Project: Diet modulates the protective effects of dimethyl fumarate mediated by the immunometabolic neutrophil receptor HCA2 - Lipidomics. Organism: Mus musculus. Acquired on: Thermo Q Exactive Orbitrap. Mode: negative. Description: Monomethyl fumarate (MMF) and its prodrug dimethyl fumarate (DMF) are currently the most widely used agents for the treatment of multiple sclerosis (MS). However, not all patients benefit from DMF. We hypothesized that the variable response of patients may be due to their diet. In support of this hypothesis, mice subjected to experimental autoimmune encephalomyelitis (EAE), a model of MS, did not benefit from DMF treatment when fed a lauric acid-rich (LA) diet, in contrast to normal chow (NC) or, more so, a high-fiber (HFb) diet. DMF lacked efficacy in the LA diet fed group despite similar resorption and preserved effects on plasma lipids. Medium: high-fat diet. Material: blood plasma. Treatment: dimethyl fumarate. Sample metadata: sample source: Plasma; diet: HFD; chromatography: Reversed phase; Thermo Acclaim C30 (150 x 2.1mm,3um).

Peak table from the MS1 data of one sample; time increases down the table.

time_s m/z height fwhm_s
962 994.731 1.0e5 9
962 1221.823 9.7e4 9
962 784.670 9.3e4 9
962 991.610 8.7e4 11
962 669.581 8.5e4 23
962 2190.246 8.5e4 13
962 1161.654 7.0e4 16
962 840.615 6.9e4 13
962 1313.560 6.6e4 20
962 1025.679 6.5e4 16
962 975.637 6.3e4 14
962 2258.237 6.0e4 11
962 1271.593 5.9e4 17
962 2000.298 5.9e4 9
962 2069.290 5.2e4 9
962 1179.599 5.1e4 16
962 1065.618 4.4e4 22
962 853.643 4.1e4 16
962 1977.265 3.9e4 9
964 1646.355 2.6e5 13
964 903.638 2.5e5 14
964 1714.341 2.5e5 13
964 835.650 2.4e5 25
964 896.677 2.4e5 20
964 1782.326 2.2e5 13
964 1850.313 2.1e5 13
964 1918.301 2.0e5 13
964 728.562 1.9e5 10
964 1066.628 1.7e5 16
964 868.690 1.5e5 13
964 1986.288 1.5e5 14
964 928.684 1.5e5 14
964 930.656 1.3e5 16
964 658.396 1.2e5 17
964 2054.272 1.2e5 13
964 686.425 1.1e5 9
964 868.644 1.1e5 18
964 996.673 1.0e5 16
964 676.399 1.0e5 11
964 889.707 1.0e5 13
